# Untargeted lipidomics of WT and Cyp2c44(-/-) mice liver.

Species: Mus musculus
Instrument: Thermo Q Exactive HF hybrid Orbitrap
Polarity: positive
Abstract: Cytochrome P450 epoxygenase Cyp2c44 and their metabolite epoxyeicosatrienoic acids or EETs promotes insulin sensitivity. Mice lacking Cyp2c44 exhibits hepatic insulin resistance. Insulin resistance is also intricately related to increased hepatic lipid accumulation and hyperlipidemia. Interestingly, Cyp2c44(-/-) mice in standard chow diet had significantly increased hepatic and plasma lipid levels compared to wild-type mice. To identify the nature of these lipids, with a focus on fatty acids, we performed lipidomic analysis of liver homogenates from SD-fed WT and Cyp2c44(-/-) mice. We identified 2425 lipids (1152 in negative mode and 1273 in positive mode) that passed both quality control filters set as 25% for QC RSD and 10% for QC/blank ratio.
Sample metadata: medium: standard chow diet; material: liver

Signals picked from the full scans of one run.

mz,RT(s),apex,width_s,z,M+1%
267.2104,502,1.9e6,5,-,-
826.5932,502,1.7e6,4,-,-
1526.1086,502,1.6e6,4,-,-
538.5544,502,1.6e6,3,-,-
1538.1124,502,1.3e6,3,-,-
606.5099,502,1.3e6,5,1,59
814.3441,502,9.5e5,5,-,-
800.5783,502,9.3e5,5,-,-
202.1412,503,3.0e6,7,-,-
202.1475,503,2.2e6,6,-,-
202.3926,503,1.5e6,5,-,-
202.3988,503,1.1e6,4,-,-
391.0253,505,1.1e6,4,-,-
1572.0958,506,9.2e6,4,1,99
541.4606,506,8.5e6,5,1,34
1554.0447,507,5.2e6,3,1,89
656.5245,507,4.4e6,3,1,50
523.4496,507,3.8e6,5,-,-
1496.0647,507,3.3e6,4,1,86
536.1640,507,3.1e6,3,1,50
1585.0981,507,1.9e6,4,-,-
1490.1117,508,6.8e6,4,1,99
1578.1420,508,4.8e6,4,1,99
758.4897,509,8.1e6,8,1,43
836.5451,509,7.1e6,5,1,56
758.4658,509,2.5e6,7,1,46
738.6467,509,2.0e6,6,1,48
758.6978,509,2.0e6,6,1,45
300.9928,509,1.7e6,5,-,-
1461.1334,510,4.1e6,4,1,84
753.3878,510,2.5e6,7,-,-
763.8074,510,2.2e6,7,-,-
379.0257,510,1.7e6,6,2,42
379.2764,510,1.6e6,5,-,-
1517.3599,510,1.4e6,4,-,-
1515.8990,510,1.3e6,4,1,110
1516.9477,510,1.1e6,4,-,-
764.8204,510,1.1e6,7,-,-
1517.3133,510,1.0e6,4,-,-
753.4295,511,2.1e6,6,-,-
